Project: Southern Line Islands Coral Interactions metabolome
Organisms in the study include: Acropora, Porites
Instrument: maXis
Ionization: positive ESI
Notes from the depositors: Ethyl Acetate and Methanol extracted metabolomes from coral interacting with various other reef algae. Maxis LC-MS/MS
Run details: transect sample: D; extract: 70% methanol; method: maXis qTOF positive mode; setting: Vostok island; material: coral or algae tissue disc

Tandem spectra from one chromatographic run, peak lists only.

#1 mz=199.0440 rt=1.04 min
117.0263/36 117.9867/36 132.9746/37 134.9975/38 139.0107/100 151.0229/42 153.0157/36 157.0283/41 175.0478/37 177.0544/34

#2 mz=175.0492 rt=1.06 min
119.0157/20 121.0003/19 123.0007/20 134.9998/26 139.0112/53 141.0177/33 153.0182/22 157.0305/71 173.0645/24 175.0460/100

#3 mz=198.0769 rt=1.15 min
107.0379/23 114.0120/24 121.0044/100 123.0029/27 131.1424/26 139.0124/55 140.0086/51 157.0315/45 159.0424/44 182.0096/27

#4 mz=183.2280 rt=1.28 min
88.9901/46 98.0013/48 99.0049/100 105.0030/57 107.0073/45 116.0154/47 117.0212/69 127.0231/66 127.9480/40 155.0365/43

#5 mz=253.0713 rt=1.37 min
180.9933/36 183.0126/42 199.0125/79 199.9944/42 200.0379/35 216.9721/38 217.0387/70 218.0289/37 235.0550/100 236.0446/36

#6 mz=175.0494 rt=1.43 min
95.9003/36 116.0186/40 117.0328/37 121.0088/63 134.1570/39 139.0130/100 157.0329/88 158.0298/36 159.0449/37 175.0533/78

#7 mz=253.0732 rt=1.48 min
103.0197/41 118.1357/36 140.9877/37 193.0451/39 199.0201/89 204.0043/52 207.0319/36 209.0128/36 217.0290/60 235.0573/100

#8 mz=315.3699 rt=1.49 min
126.0861/36 145.1637/34 177.0597/41 230.0253/42 259.0218/41 262.7189/55 268.0302/44 277.0291/100 292.0339/39 295.0520/32

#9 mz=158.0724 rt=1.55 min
95.9588/6 98.0013/38 107.0073/100 116.0208/42 116.9821/31 135.0368/38 139.0141/43

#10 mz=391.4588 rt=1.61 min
149.0862/100 209.9809/49 216.9978/45 246.9476/52 250.9582/42 311.0244/52 315.0109/43 329.0118/67 337.0284/43 358.0435/46

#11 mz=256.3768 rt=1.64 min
97.1127/60 155.0414/61 171.0723/55 177.0517/56 182.9965/52 199.0124/100 204.0271/52 216.1724/55 224.9875/53 235.0457/66

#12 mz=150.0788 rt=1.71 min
106.1094/32 116.9790/29 135.0044/100 139.0774/9

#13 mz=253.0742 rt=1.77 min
96.0836/48 108.1097/66 171.1765/45 183.9941/48 193.0396/46 199.0155/100 215.0559/49 217.0400/93 235.0499/53 235.0584/65

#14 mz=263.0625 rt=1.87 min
113.0386/49 156.1488/53 176.0626/45 193.0396/44 196.0101/42 218.0289/54 227.0319/60 245.0440/100 261.2433/48 261.2820/42

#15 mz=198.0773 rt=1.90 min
121.0140/36 123.0020/25 134.0510/25 135.0028/29 141.0176/39 154.0047/30 157.0321/100 159.0373/27 175.0499/88 176.0520/28

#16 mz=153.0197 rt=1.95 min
97.1244/36 116.9833/100 119.7400/9 135.0068/28

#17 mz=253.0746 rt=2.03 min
146.9800/32 176.9802/32 178.9825/34 199.0175/33 201.0414/35 216.0671/32 217.0374/45 217.0777/41 235.0564/100 236.0446/30

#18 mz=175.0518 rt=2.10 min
91.0910/29 117.0371/31 118.9919/33 133.9865/34 136.9635/35 139.0131/100 149.0068/31 151.0234/29 157.0425/61 175.0510/53

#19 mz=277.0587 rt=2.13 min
59.0400/20 113.0365/49 139.0235/40 147.0983/52 153.0231/44 165.0626/39 217.7733/20 218.0407/59 233.0754/36 235.0549/100

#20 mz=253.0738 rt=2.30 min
91.0948/28 113.1486/28 136.0054/25 173.9901/22 183.0154/25 199.0175/100 200.0182/22 217.0438/26 235.0546/60 236.0578/23

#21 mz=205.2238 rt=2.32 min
48.9223/51 100.9973/52 121.0101/60 121.0372/45 123.0382/40 131.0170/49 139.0322/49 140.0109/54 157.0437/41 165.0447/100

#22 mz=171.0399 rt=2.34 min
88.9926/23 89.9906/21 116.9839/100 118.9463/20 119.1439/22 123.0029/21 135.0029/43 136.0101/22 153.0379/16 154.0195/19

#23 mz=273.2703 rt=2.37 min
89.9717/41 114.0120/45 135.0045/41 146.9897/53 174.0374/40 188.0036/46 194.0032/50 199.0229/44 219.2356/45 235.0610/100

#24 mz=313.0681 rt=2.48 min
123.0625/39 206.9747/50 259.0185/100 261.0247/45 271.0039/38 277.0379/55 278.0416/40 295.0485/38 295.0965/40 297.0477/48

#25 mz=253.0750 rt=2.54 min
128.1688/40 144.9719/38 155.1381/40 181.0040/38 199.0145/100 201.0143/50 213.1744/46 218.0359/44 222.1394/38 237.0549/38

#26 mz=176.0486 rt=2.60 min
103.0379/39 121.0034/46 123.0140/40 124.0094/51 125.0289/51 139.0131/100 140.0152/46 141.0215/46 157.0347/61 158.0344/57

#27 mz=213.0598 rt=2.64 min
97.9993/100 107.0135/65 118.9769/48 121.0022/96 123.0404/44 133.0090/43 157.0480/43 157.1827/45 165.0371/58 195.9990/47

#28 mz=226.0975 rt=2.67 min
54.9208/53 101.9879/50 117.0187/77 123.0244/100 128.0336/51 139.0258/54 152.9985/50 157.0455/52 165.1956/49 209.1050/48

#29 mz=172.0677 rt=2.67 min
116.9823/86 118.0146/37 118.9878/34 119.0114/33 120.0124/38 121.0055/36 124.0582/34 135.0015/70 139.0146/97 157.0345/100

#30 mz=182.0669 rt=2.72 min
96.0193/42 100.9833/51 103.0117/43 111.0916/46 114.0120/45 125.0334/100 127.0244/48 139.0117/49 141.0161/42 167.0351/44

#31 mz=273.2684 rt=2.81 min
116.0101/33 140.9948/42 161.0013/46 167.9857/37 183.0181/36 185.0216/37 193.0396/32 199.0168/42 235.0610/100 253.0405/33

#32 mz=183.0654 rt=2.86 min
98.0112/53 99.0062/52 107.0105/79 117.0229/49 125.0262/52 127.0263/100 134.0395/60 139.0273/91 146.0211/57 165.0371/81

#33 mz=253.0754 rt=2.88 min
116.0873/45 150.9716/40 167.9908/42 183.9888/45 199.0122/71 200.0070/41 217.0362/80 235.0553/100 237.0534/91 237.1132/55

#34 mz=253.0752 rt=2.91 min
104.1055/45 165.0550/45 196.0005/38 196.0463/44 199.0192/66 201.0315/41 203.0219/45 217.0348/70 235.0540/100 250.9330/43

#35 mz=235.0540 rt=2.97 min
105.0071/32 116.9811/27 157.0455/32 162.9850/32 169.0529/42 174.1582/35 175.0762/34 176.0071/36 199.0145/100 217.0380/35

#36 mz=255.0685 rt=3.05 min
111.1336/43 121.1534/46 133.0894/43 153.0256/52 183.9874/43 199.0061/100 217.0392/68 235.0518/62 235.1190/41 236.0506/59

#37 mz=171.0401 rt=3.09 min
67.0783/28 90.9429/26 116.0208/31 116.9830/29 119.0136/29 128.0764/34 134.9984/100 135.9985/27 157.0430/34 171.0385/34

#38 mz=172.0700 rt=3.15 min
99.9976/36 116.9801/26 125.0267/30 127.0221/35 135.0022/100 139.0160/34 147.0355/79 148.0510/41 157.0294/73

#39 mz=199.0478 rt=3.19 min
109.9762/32 116.9855/35 121.0066/73 124.1092/34 135.0045/36 139.0105/71 139.0314/41 145.0271/35 157.0343/100 177.0512/39

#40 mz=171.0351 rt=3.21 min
89.9906/38 116.0144/41 116.9827/100 117.0156/47 125.0334/48 131.0718/41 132.0603/38 135.0029/92 142.0343/47 142.0652/44

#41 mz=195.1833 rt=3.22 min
122.1281/27 131.1128/21 134.9628/26 139.0119/100 157.0325/30 164.9834/21 171.0437/31 173.0200/21 175.0408/21 175.0604/53

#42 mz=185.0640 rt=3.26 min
87.9740/41 99.0052/42 101.9932/38 107.0094/39 117.0213/100 124.0227/37 127.0223/65 129.0229/55 134.0359/39 135.0031/39

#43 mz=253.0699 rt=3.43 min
156.0245/35 167.9986/28 195.0276/36 201.0132/36 209.9059/56 213.0495/31 217.0191/27 217.0389/47 235.0612/100 237.0552/33

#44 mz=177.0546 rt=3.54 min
94.9398/50 97.9994/48 100.9974/49 107.0094/49 135.0022/83 139.0144/96 147.0621/52 157.0302/100 159.0288/53 172.0109/52

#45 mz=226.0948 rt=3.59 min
99.0049/78 101.9933/100 117.0224/50 121.0066/76 122.0115/79 127.0296/53 157.0461/51 175.0604/57 185.0512/51 191.0838/53

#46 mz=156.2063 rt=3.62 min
89.0151/52 100.9793/45 116.9833/43 125.0334/51 134.0350/48 135.0438/54 142.1282/100 143.0443/46 143.1336/48 153.0170/43

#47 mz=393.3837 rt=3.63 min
149.0891/22 200.1365/12 212.1440/20 225.1518/12 244.9685/13 258.1128/12 283.9642/14 357.3359/13 390.0107/13 393.3862/100

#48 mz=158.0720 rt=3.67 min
107.0119/86 107.0372/48 116.0198/45 117.0292/100 125.0245/53 134.0372/49 142.1316/42 143.0482/62 143.1288/42 147.0289/45

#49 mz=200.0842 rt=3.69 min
99.0465/23 103.1006/27 121.0063/46 123.0035/31 139.0135/75 141.0185/50 157.0302/100 158.0299/21 159.0442/27 177.0581/29

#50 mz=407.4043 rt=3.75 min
233.0299/31 241.0774/44 255.0043/33 277.2755/38 280.0200/39 312.0891/40 314.0155/34 322.9885/34 405.3558/34 407.4082/100

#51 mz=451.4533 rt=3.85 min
122.1369/48 271.0269/41 284.9680/50 311.9766/44 319.0139/60 335.9622/54 340.7513/50 365.0226/43 449.4085/57 451.4561/100

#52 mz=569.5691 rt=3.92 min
205.1974/10 249.9974/10 321.0347/10 352.0875/10 366.3396/9 426.0355/9 438.9587/11 469.0890/12 508.2782/13 569.5692/100

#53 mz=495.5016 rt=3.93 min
219.1620/50 244.9966/54 252.9804/50 253.2939/43 360.0501/41 375.0427/45 407.1894/44 412.0114/43 493.4516/54 495.4946/100

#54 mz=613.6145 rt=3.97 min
231.2103/25 258.2280/25 266.0363/31 334.2897/25 361.0555/27 381.0220/25 514.2055/28 547.2917/27 557.0391/28 613.6169/100

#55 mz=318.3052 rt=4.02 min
102.1134/25 147.1780/20 164.9962/21 165.0985/19 184.2076/28 205.2199/100 206.2257/21 239.2882/20 269.0381/29 316.3309/50

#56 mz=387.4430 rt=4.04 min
103.0137/36 178.1972/46 205.2180/100 206.2238/54 262.0193/42 273.9841/39 279.0017/41 301.0692/43 321.2737/47 337.2770/43

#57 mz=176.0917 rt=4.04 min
95.1261/37 98.0053/63 121.0058/63 134.9999/36 139.0098/37 139.0284/100 140.0086/64 151.0215/44 157.0243/45 171.0359/49

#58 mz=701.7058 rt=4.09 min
390.2938/32 420.9766/32 438.4960/28 446.0307/29 482.4786/31 500.0902/32 504.1133/35 534.3494/29 650.5802/38 701.7098/100

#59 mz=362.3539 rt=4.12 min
156.2057/27 179.1796/28 183.2287/100 215.0151/29 227.1334/27 238.9312/23 279.0482/28 310.0599/29 325.7202/26 362.3519/55

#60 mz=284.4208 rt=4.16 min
99.0207/44 121.1424/50 127.0894/44 132.0283/46 135.0993/36 224.2430/100 225.2474/79 228.0192/42 233.9971/50 244.0317/43

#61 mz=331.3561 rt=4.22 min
177.0783/13 193.1946/14 218.0760/19 240.0000/19 255.1919/13 255.2618/14 274.0368/15 312.9265/16 329.1780/18 331.3579/100

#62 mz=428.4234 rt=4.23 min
144.1391/13 211.2144/13 236.2160/14 241.1918/14 330.3708/13 343.1217/14 345.1822/16 363.0174/13 405.4120/13 428.4214/100

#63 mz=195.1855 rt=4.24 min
124.0427/56 129.0854/51 135.0091/49 137.0893/50 139.0095/100 157.0306/75 157.0538/53 169.1435/47 175.0540/100 178.9213/49

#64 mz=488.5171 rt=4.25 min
332.9554/29 351.0335/35 369.0502/31 371.0482/29 387.0329/42 411.0283/30 411.2199/26 413.4481/55 429.0475/75 488.5180/100

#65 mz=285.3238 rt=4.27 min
120.1629/50 141.1319/51 185.0866/55 185.1990/72 198.2175/51 200.2210/46 215.9852/52 240.2813/64 241.1640/51 285.3233/100

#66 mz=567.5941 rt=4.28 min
200.1534/32 318.2554/39 324.0053/32 389.9793/42 441.9498/31 457.1637/46 463.1072/50 527.1453/31 565.6505/33 567.5883/100

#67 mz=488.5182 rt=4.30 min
173.2034/20 196.1662/20 329.3044/22 333.0204/20 369.9716/21 374.0026/22 427.5200/23 429.0514/33 448.0592/25 488.5161/100

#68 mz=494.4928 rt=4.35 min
144.1391/74 166.1592/92 191.1829/73 257.0331/68 293.2598/76 388.0991/92 396.0681/73 408.9908/74 467.0478/69 494.4897/100

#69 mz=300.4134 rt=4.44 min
137.1360/100 156.1662/62 157.0605/58 195.0694/58 210.9888/74 234.7346/69 243.7395/65 261.7584/67 263.8492/62 275.3267/55

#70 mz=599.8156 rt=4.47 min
182.1601/23 248.2067/23 279.1513/23 353.0406/21 438.3959/25 442.7955/22 506.7267/28 515.0680/22 533.1169/23 599.8181/100

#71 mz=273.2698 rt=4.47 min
124.0626/62 142.1316/53 167.0608/53 189.9903/54 190.1660/52 199.0153/57 221.0668/53 235.0582/100 235.2075/59 238.9773/51

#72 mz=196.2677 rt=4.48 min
101.1074/28 107.0424/35 121.0063/31 137.8969/42 139.0117/100 154.9795/36 157.0366/33 164.1255/43 175.0555/66 177.0862/25

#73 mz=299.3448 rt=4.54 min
175.0709/32 183.1910/30 185.1980/77 198.2149/34 209.2439/31 212.2361/34 238.2640/42 241.2381/51 254.3037/79 299.3452/100

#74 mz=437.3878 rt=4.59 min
197.1740/49 214.1142/56 330.9898/43 338.2903/53 361.2106/44 361.3166/47 372.6604/59 381.1891/60 389.0601/59 437.3923/100

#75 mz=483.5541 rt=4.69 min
175.1342/47 198.2010/61 227.2744/65 265.1119/48 279.2744/57 337.4037/82 357.0086/59 406.2220/49 412.4739/100 430.4801/59

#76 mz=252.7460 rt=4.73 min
121.1578/49 165.1010/57 185.9868/58 187.1395/100 196.1969/49 207.2125/57 219.2504/66 220.9750/53 235.0554/97 236.0580/64

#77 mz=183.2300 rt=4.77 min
98.0000/100 99.1079/46 101.9932/53 107.1392/63 116.0294/45 118.0060/48 128.9949/53 137.0077/45 141.0200/61 173.0436/52

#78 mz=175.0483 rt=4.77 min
92.9450/92 107.0362/58 120.1324/38 128.1598/40 134.9963/37 135.1526/43 139.0105/100 143.0491/37 157.0329/64 175.0491/45

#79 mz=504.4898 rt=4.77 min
232.9843/42 272.1750/38 313.9415/45 339.0120/41 362.0434/47 389.2171/42 391.8999/48 461.4895/54 486.4656/64 504.4856/100

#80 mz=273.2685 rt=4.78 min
99.0207/53 199.0153/57 208.0184/51 228.2387/51 234.7313/66 239.8150/53 243.7370/100 244.7412/46 253.2565/85 261.7520/74

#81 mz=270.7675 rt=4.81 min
90.0964/44 166.1257/38 196.1969/43 205.1774/38 230.7475/41 234.7437/35 235.2320/38 243.7401/100 252.7506/38 268.2824/36

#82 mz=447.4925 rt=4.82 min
111.0266/9 168.1018/9 198.2042/11 209.2317/9 213.2616/8 229.1176/9 265.2318/9 342.7163/10 379.0120/8 447.4926/100

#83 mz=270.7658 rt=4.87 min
101.9920/29 176.2238/27 181.1594/33 190.1742/33 206.7543/31 222.2389/66 234.7316/56 235.2263/36 243.7410/100 252.7491/50

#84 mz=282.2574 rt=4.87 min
121.1205/15 123.0316/15 141.1320/18 143.0134/16 171.1786/16 179.0118/17 184.1934/100 185.1965/15 223.0273/18 249.1453/17

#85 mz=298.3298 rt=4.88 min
93.1082/45 95.1280/49 131.1516/46 133.1353/49 179.0917/61 213.0233/44 213.2268/100 213.2674/46 222.0504/50 231.0439/61

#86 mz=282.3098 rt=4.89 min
150.1266/17 171.1807/14 184.1912/100 185.1987/15 193.9894/18 209.1424/15 210.2299/17 212.2513/28 237.2113/20 240.2468/16

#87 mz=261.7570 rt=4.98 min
136.9845/34 170.1676/35 185.9976/34 190.1440/35 191.1306/37 219.0353/44 235.1040/38 243.7375/100 245.0433/60 255.0659/42

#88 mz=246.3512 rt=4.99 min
91.0986/48 99.0243/59 107.1337/100 121.1556/56 134.9952/45 136.0031/61 140.0204/45 182.1682/53 200.0830/52 211.2346/52

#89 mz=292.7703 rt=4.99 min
136.1703/29 197.1991/29 220.1178/31 223.7447/28 235.2381/55 241.0651/28 243.7386/100 244.7499/29 252.7470/70 261.7563/47

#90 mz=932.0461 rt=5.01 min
241.0620/31 263.2710/34 448.5085/100 449.4972/35 466.5224/67 467.5211/35 610.0177/32 691.9823/32 703.0587/36 802.6556/33

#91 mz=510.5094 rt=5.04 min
149.1940/18 267.2925/19 326.7088/19 403.2507/19 414.7229/21 444.5271/18 451.2418/18 474.4761/34 475.4767/28 510.5111/100

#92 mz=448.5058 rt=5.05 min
145.1709/57 213.2652/48 227.2760/81 229.2623/47 241.3047/47 243.1743/52 293.0485/51 319.3808/77 337.3990/100 385.7495/51

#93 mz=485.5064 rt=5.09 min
266.2929/16 337.4019/23 351.0314/16 374.8230/16 379.1709/19 412.4697/100 413.4707/21 430.4849/24 431.4934/23 470.4998/19

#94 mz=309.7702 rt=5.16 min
229.1839/40 234.7301/52 235.7329/49 236.7394/38 243.7367/60 252.7500/100 253.2559/37 261.7633/71 278.7292/36 302.2585/37

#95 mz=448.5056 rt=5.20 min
158.1493/47 199.2311/51 209.2290/45 213.2549/84 225.2610/56 227.2390/55 319.3849/48 337.4035/100 412.4642/49 413.4695/69

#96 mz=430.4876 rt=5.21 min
157.1735/39 158.1470/97 159.1890/39 209.2269/40 211.2451/100 213.2603/57 225.7436/45 227.2412/81 319.3920/49 412.4705/49

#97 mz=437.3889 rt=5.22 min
211.0698/13 262.7287/15 280.7400/11 301.0278/13 303.2503/24 315.7144/16 369.0572/14 384.1835/15 435.3962/12 437.3914/100

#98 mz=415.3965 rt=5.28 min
119.1385/100 133.1606/47 135.1408/49 139.1714/47 200.2323/49 254.0231/46 297.1586/58 297.9964/55 317.9998/57 324.2024/49

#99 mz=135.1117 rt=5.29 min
116.9790/62 120.1127/45 121.1421/100 122.1347/36

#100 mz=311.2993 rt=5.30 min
95.1261/14 103.0418/18 105.1153/15 133.1537/14 183.1500/100 192.0095/15 197.1991/15 201.1679/38 219.1863/59 237.2030/34
